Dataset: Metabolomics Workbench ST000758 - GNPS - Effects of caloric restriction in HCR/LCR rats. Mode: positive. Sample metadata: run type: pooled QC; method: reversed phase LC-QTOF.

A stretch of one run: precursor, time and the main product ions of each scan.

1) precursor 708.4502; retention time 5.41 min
708.4427	100
621.3486	13
88.1130	11
632.3370	4
690.3709	3
649.4886	3
184.0720	2
571.4703	2
691.3498	2
691.3746	2
691.5063	2
341.3643	1
690.3561	1
369.3379	1
367.3265	1
660.3745	1
383.3612	1
383.3336	1
632.3062	1
339.1684	1
282.1229	1
281.1282	1
368.3852	1
345.1034	1
706.2906	1
673.4824	1

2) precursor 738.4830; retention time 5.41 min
738.4811	100
605.4718	19
465.2866	16
293.2088	14
373.3819	7
88.1127	7
369.3479	7
372.3814	6
411.2999	6
385.3393	5
411.3225	5
703.5833	4
275.2035	4
605.5007	3
703.4402	3
721.5204	2
184.0762	2
721.4426	2
685.5402	2
678.5151	2
721.5403	2
367.3394	2
348.2884	1
313.2333	1
313.2682	1
703.5002	1
295.2292	1
293.2361	1

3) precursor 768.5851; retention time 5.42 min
768.5753	100
369.3503	60
383.3284	32
733.5366	21
751.5442	18
367.3326	15
365.1927	7
477.3152	6
347.1847	5
383.2054	4
589.4813	4
750.5292	4
751.4016	4
609.5109	3
439.3374	3
459.3064	3
243.2091	2
715.5042	2
697.5170	2
161.1315	2
351.2133	2

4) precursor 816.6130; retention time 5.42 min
798.5935	100
816.6008	70
184.0724	18
369.3526	4

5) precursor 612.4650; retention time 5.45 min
612.4600	100
595.3568	40
369.3505	21
281.0502	15
355.0738	13
297.0845	12
475.0009	10
367.3399	10
483.2236	7
539.2894	6
576.4452	6
223.0650	6
594.4640	6
363.1762	5
400.9800	5
595.4669	5
419.2346	4
370.3510	4
594.4297	4
244.1174	3
505.0575	3
226.1105	3
341.0133	3
563.0829	3
161.1339	3
595.1395	3
147.1208	3
371.0976	3

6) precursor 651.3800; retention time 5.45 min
616.5037	100
595.3232	16
338.2786	11
598.4860	11
370.3564	10
621.3372	9
539.2789	8
335.2592	8
231.0760	6
336.2602	5
384.3324	4
261.2202	4
369.3534	4
337.2713	4
595.3070	4
591.4340	4
159.0851	3

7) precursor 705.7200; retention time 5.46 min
340.3594	100
366.3766	95
184.0736	79
705.7236	59
369.3525	14
370.3534	13
185.0784	12
163.1081	8
543.5128	8
125.0005	6
519.1917	5
219.1833	4
601.5005	4
331.3461	4
349.3592	3
349.3321	3

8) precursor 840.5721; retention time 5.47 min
840.5753	100
822.5962	35
184.0732	13
432.3544	10
431.3553	7
780.5490	6
433.3635	6
782.5728	3
489.4032	2
501.3802	1
805.5469	1

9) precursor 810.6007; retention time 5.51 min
810.5927	100
792.5847	55
184.0732	19
369.3497	2
775.5692	2

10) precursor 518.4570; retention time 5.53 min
518.4556	100
367.3372	32
88.1133	31
385.3460	21
431.3522	14
483.3787	3
501.3877	3
421.3510	2
213.1642	2
173.1307	2
159.1155	1
399.2730	1
369.3507	1
438.3678	1
255.2125	1
161.1338	1
233.2245	1
341.3238	1
325.2945	1

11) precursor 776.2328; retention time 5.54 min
776.2315	100
355.0686	37
371.1006	36
445.1179	22
429.0878	17
741.1951	15
503.1062	12
281.0513	12
341.0162	10
297.0827	6
223.0629	5
519.1357	5
266.9976	3
299.0606	3
184.0739	3
359.0287	3
389.1103	2
415.0343	2
593.4567	2
717.4470	1
285.0085	1
207.0288	1

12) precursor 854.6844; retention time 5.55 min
391.2830	100
836.6083	78
429.3711	23
447.3465	15
149.0231	15
184.0732	12
279.1592	8
167.0342	4
261.1475	4

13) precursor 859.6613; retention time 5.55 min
859.6559	100
413.2648	28
184.0728	10
469.3653	4
841.5563	3
469.3297	3
676.5444	1

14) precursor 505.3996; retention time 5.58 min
505.3977	100
59.0625	61
470.3729	49
368.3351	14
425.3644	7
217.9146	5
117.0420	4
488.3566	4

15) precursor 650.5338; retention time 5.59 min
615.4944	100
597.4825	32
337.2733	7
335.2572	5
261.2163	4

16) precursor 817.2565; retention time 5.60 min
799.5970	100
817.2672	88
730.5349	76
219.1737	74
800.5285	65
184.0727	48
744.4431	29
179.1098	25
59.0621	17
798.6184	16
582.3554	13
782.5121	12
564.3437	12
688.4038	11
370.3544	9
318.1742	9
782.5571	9
632.3365	9
220.1785	8
526.2819	8
557.3715	7
799.6392	6
754.5179	6
234.1874	5
536.3536	5
318.1945	4
161.1349	4
470.2295	3

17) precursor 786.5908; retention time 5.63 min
786.5867	100
369.3505	44
367.3342	11
751.5515	8
184.0736	6
768.5757	5
769.5572	5
383.2057	4
365.1958	3
733.5339	3
607.4773	2
370.3548	2

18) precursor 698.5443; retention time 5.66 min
663.4912	100
337.2736	88
680.5420	36
645.4830	33
681.5150	25
369.3449	23
383.2589	14
681.4756	14
262.2495	11
211.1511	9
309.2203	9
383.3335	7
518.4811	6
681.4370	5
365.2455	5
638.1538	5
159.1178	5
500.4836	5
119.0858	5
263.2366	4
369.3691	4
680.5844	4
249.1720	3
239.1341	3
215.1782	3
213.1644	3

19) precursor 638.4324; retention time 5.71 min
621.3091	100
638.4313	68
509.1854	23
565.2476	17
88.1132	14
453.1241	5
335.1770	4
603.4937	4
279.1134	3

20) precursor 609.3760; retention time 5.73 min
609.3806	100
59.0628	14
592.5041	11
314.2779	3
592.4735	3
384.3222	2
384.3401	2
574.4821	2
265.0104	2
243.2088	2
241.1151	2
221.1668	1
383.3167	1
383.3324	1
336.2761	1
313.2767	1
102.1346	1

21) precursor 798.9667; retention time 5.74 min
391.2843	100
780.5626	26
184.0729	19
149.0250	16
780.5882	14
279.1594	13
369.3514	12
167.0351	9
507.3672	8
408.3076	7
429.3750	7
605.4726	6
781.5400	6
763.5682	6
113.1339	5
745.5551	5
468.3808	4
392.2868	4
469.3758	4
763.5959	4
613.5179	4
763.5192	3
721.4893	3

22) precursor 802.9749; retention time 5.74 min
219.1747	100
220.1781	57
785.5285	24
729.4657	4
203.1432	4

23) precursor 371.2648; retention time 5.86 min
371.2654	100
362.2606	29
162.9472	19
354.3733	12
264.2691	11
180.9571	8
136.9307	5
118.9220	5
240.0306	4
222.0217	4
184.0753	3
86.0981	2
129.0531	2
239.1398	2
59.0616	2
57.0775	2
104.1095	2
348.2189	1
294.2014	1
93.0738	1
294.2186	1
268.2658	1
147.0643	1

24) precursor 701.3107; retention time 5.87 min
184.0743	100
369.3423	24
684.4877	19
683.5428	16
666.5234	16
339.2791	16
370.3398	9
648.5068	9
549.4117	9
340.2859	7
248.2419	6

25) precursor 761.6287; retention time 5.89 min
703.5728	100
184.0733	26
761.6206	15

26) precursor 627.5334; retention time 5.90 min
627.5318	100
592.5018	17
574.4909	16
341.3040	11
313.2738	3
314.2764	2
261.2213	2
336.2587	2
335.2616	1
370.3517	1
368.3409	1
262.2264	1
369.3497	1
203.1784	1
625.5212	1
244.2139	1
269.2241	1
367.3374	1
161.1364	1
573.4745	1
610.4686	1
119.0855	1
57.0721	1
386.3519	1
109.1049	1

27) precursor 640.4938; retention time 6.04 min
369.3513	100
623.3149	38
623.4789	9
605.5171	9
511.1929	6
567.2563	6
622.4761	6
327.2897	6
587.5026	5
605.4844	5
147.1183	4
370.3626	4
255.1236	4
605.4581	3
580.4323	3
510.1873	3
383.3622	3
622.5133	3
135.1153	3

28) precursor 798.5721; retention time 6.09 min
798.5768	100
391.2841	31
780.5574	18
738.5623	10
369.3520	8
184.0721	6
149.0240	5
279.1594	2
781.5517	2
167.0342	2
639.5617	1
781.5997	1
763.6028	1
777.8680	1
763.5416	1
370.3503	1
745.5688	1
685.5266	1
727.5464	1
429.3717	1
605.4680	1

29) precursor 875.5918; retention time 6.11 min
815.5639	100
219.1743	69
743.4515	54
858.5543	43
857.6329	42
631.3227	38
770.5032	35
840.6396	34
519.1964	32
804.6327	31
817.5777	31
816.5129	30
552.3365	28
858.4807	28
592.2853	25
840.5941	25
845.4894	23
575.2626	23
576.5086	19
476.3091	18
822.6130	18
858.5153	18
857.5832	18
648.3210	15
858.5886	15
815.6015	14
524.2693	14
840.6243	14

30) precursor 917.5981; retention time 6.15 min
917.5956	100
799.5102	36
219.1742	18
564.3408	11
743.4427	10
687.3832	5
524.2769	4
362.1776	3
864.6599	3
217.1592	3
307.1135	3
580.3394	3
346.1805	2
686.3803	2
525.2927	2
742.4582	2
826.4803	2
900.6506	2
369.3564	2
363.1805	2
900.5977	2
798.5159	2
468.2105	2
759.4626	1
260.1594	1
581.3574	1
807.5686	1
612.8805	1

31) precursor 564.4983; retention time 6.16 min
564.4946	100
519.4785	93
547.4722	32
463.4133	15
277.1792	8
249.1863	8
529.4560	7
165.1276	4
57.0729	3

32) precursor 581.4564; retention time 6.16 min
564.4955	100
519.4744	73
547.4720	30
463.4153	11
529.4620	6
277.1793	5
249.1838	3

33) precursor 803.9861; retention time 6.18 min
783.5695	100
782.5684	70
184.0729	57
784.5782	27
621.4860	5
185.0770	5
745.4749	5
785.5831	4
369.3476	3

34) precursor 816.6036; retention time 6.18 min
758.5678	100
184.0735	26
808.5713	12
807.5712	11
798.6421	10
783.5741	9
782.5721	8
806.5692	7
809.5757	5
784.5844	4

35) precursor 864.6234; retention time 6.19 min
806.5670	100
864.6223	27
184.0730	11
846.6339	3

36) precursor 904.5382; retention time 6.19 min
904.5342	100
627.5355	9
886.6291	8
887.5642	5
844.5370	4
184.0704	4
550.3414	3
478.3319	3
623.4950	3
648.2939	2
806.5705	1
785.4430	1
589.2092	1
648.3191	1
627.5092	1

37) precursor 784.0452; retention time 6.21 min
184.0734	100
185.0765	26
125.0001	6
781.0567	5

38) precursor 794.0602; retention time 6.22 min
782.5695	100
783.5717	87
184.0735	81
794.0590	39
745.4736	15
621.4861	15
622.4904	15
746.4794	15
784.5750	14
785.5765	13
758.5790	12
526.3322	9
759.5715	9
185.0765	8
786.5917	7
781.5615	6
478.3336	6
780.5441	5
599.5044	4
527.3355	4
787.5828	4
369.3549	4
760.5746	4
780.5709	3

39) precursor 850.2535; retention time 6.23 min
850.2504	100
355.0702	38
371.1019	30
445.1219	16
429.0882	16
815.2126	15
341.0159	9
281.0509	7
503.1074	6
297.0819	4
223.0635	4
519.1378	4
577.1208	3
266.9980	3
359.0270	2
832.5846	2
184.0732	2
299.0667	2
415.0347	2
463.1271	2
221.0866	1
847.4946	1
285.0072	1
389.1125	1

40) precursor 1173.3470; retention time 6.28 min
782.5674	100
758.5697	34
1173.3424	32
783.5715	19
806.5666	16
780.5491	14
804.5527	12
184.0735	11
805.5512	9
759.5744	8
781.5511	6

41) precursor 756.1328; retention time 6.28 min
184.0719	100
369.3487	62
368.3433	59
370.3580	42
367.3324	34
736.5782	21
702.5482	21
184.0847	18
703.5381	16
185.0726	11
720.5394	11
162.1326	10
161.1350	10
187.7888	8
703.5723	8
135.1172	7
125.0012	6

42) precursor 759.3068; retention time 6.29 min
184.0738	100
185.0762	29
757.1346	13
125.0005	9
184.9629	6
86.0983	4
497.3424	3
496.3391	3

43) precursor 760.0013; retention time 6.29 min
184.0735	100
185.0760	37
757.1351	13
125.0005	9
184.9629	5
86.0984	4
497.3411	3

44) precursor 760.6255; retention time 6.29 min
184.0735	100
185.0762	58
186.0778	33
758.1334	15
125.0000	7
86.0981	3

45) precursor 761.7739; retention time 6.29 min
184.0741	100
185.0769	50
186.0785	39
759.1283	8
187.0810	6
125.0006	3

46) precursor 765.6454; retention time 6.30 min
579.5333	100
580.5364	98
748.5434	11

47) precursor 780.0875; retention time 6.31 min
758.5681	100
759.5709	86
184.0737	50
760.5723	42
721.4769	8
597.4843	6
185.0770	5

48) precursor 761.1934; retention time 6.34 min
184.0741	100
185.0772	32
186.0785	17
125.0004	4

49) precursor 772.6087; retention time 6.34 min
369.3524	100
583.5467	22
719.5577	19
581.5421	16
737.5684	13
351.2186	11
759.5753	10
184.0749	10
758.5677	10
333.2060	9
370.3571	9
369.2262	7
582.5402	7
371.3588	6
755.5615	5
580.5371	5
701.5515	5
579.5290	4
315.1965	4
760.5728	4

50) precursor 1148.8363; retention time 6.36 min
758.5652	100
1148.8363	19
780.5513	15
759.5710	15
781.5558	8
782.5640	6
184.0729	5
784.5816	5
746.5692	4
785.5914	3

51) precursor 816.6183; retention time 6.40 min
758.5677	100
816.6191	29
184.0733	13
808.5820	3
